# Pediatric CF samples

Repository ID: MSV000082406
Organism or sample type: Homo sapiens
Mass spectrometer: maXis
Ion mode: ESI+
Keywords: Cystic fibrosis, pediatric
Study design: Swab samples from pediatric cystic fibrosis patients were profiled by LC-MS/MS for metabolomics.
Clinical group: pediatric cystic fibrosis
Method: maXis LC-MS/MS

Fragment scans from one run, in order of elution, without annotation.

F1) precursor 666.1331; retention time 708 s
663.550   100
664.554   65
233.172   16
175.128   16
389.247   15
563.377   15
117.085   14
505.333   14
447.285   13
115.072   11

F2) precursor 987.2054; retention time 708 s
987.207   100
186.121   44
175.129   42
984.718   41
985.231   40
215.139   34
273.184   28
233.173   26
115.070   26
505.336   25

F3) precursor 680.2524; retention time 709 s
365.133   100
337.103   55
283.260   20
366.138   17
338.104   8
284.262   4
676.521   3
677.528   3
367.142   3
227.198   3

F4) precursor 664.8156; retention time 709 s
233.171   100
389.248   93
447.288   89
117.085   87
505.326   76
186.118   72
563.376   69
115.070   63
175.128   61
621.420   58

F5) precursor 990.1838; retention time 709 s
987.704   100
990.188   80
987.204   50
988.201   47
186.119   23
233.172   21
244.161   20
175.130   19
795.542   19
157.118   18

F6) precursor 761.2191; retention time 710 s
233.172   100
117.086   76
175.129   53
447.294   52
157.118   43
737.503   42
467.301   40
505.334   37
563.373   36
186.122   35

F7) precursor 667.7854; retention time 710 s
667.789   100
665.558   94
664.551   73
389.247   45
505.331   42
409.261   40
117.087   39
447.295   34
281.136   32
621.423   30

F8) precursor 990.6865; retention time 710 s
987.708   100
990.685   77
987.206   45
988.202   35
244.162   25
233.170   24
988.708   24
273.190   22
988.668   22
989.182   19

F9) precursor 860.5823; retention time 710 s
792.599   100
793.596   25
794.594   17
233.180   11
117.091   7
137.102   6
157.119   6
423.314   5
321.192   5
662.610   5

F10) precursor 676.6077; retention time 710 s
365.134   100
337.104   45
283.261   26
366.135   8
284.265   5
338.104   5
227.198   4
359.219   3
563.385   2
674.504   2

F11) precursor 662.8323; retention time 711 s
233.173   100
117.088   68
505.336   68
175.131   64
447.294   62
309.276   58
291.218   55
311.292   50
215.140   44
157.119   43

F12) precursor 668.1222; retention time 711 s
668.122   100
665.562   85
389.249   79
664.555   77
447.291   76
365.134   64
666.572   52
233.173   45
467.307   44
117.086   44

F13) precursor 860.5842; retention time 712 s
792.595   100
793.602   58
794.609   13
858.672   11
857.713   9
447.295   7
795.604   7
554.375   7
549.421   7
291.196   7

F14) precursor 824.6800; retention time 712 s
255.228   100
824.681   19
337.098   18
822.653   14
297.275   12
567.355   11
256.246   8
219.169   8
620.863   8
620.531   7

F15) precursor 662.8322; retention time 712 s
175.130   100
117.088   94
233.170   89
505.334   62
447.288   61
310.280   47
309.275   46
563.380   46
291.214   45
311.292   41

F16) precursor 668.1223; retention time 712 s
668.125   100
447.291   71
665.563   66
505.330   43
117.086   41
563.373   39
664.554   37
365.131   35
175.131   34
438.292   34

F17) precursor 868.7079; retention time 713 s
255.229   100
868.702   40
866.672   19
256.234   14
323.111   9
822.017   9
583.394   9
283.269   8
411.368   8
669.476   8

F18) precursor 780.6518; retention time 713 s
255.228   100
297.278   16
778.608   14
133.082   14
256.233   14
337.095   11
193.068   11
777.577   11
137.134   10
777.623   10

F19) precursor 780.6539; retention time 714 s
255.231   100
283.260   29
777.576   27
297.280   21
780.652   18
339.321   18
778.540   14
336.137   13
183.215   12
133.079   11

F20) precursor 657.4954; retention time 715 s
309.277   100
310.280   23
655.528   11
311.290   8
117.085   7
157.118   5
175.128   5
505.339   5
459.368   5
657.503   4

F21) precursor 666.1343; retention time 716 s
663.552   100
664.556   59
563.375   41
117.087   40
389.250   40
447.291   39
175.130   36
186.121   31
621.417   29
505.333   28

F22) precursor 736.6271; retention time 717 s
255.228   100
283.262   50
297.280   38
299.260   24
736.616   19
734.610   19
734.646   19
455.304   17
734.591   16
284.263   15

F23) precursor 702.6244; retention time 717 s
309.277   100
365.135   29
311.289   25
310.280   24
700.511   17
401.233   13
700.583   12
312.292   11
283.263   7
699.584   7

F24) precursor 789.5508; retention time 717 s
789.549   100
786.598   33
785.599   27
445.232   25
787.622   22
764.530   17
787.585   16
279.088   10
173.134   9
503.298   8

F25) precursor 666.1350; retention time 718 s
663.553   100
447.291   54
664.556   49
505.332   43
233.172   38
117.087   36
563.376   36
175.129   35
621.418   33
389.248   30

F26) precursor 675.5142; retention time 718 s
365.133   100
283.261   45
337.103   30
675.517   22
284.263   12
366.134   11
673.502   8
563.391   7
359.217   6
309.271   5

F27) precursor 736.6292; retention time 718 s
255.229   100
283.259   45
297.274   45
256.231   23
602.512   20
453.299   19
309.274   14
733.574   13
525.339   12
230.980   12

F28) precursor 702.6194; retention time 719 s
309.278   100
365.135   23
310.280   20
311.293   16
133.082   15
699.548   13
415.273   9
312.290   9
243.094   7
432.091   6

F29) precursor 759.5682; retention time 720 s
233.171   100
175.127   63
115.070   57
117.086   56
447.291   48
505.334   46
759.574   45
157.118   40
621.423   34
737.493   33

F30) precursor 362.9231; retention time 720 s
163.072   100
105.028   99
164.073   21
243.099   20
226.949   17
90.979   14
106.034   14
165.080   13
158.962   13
119.081   12
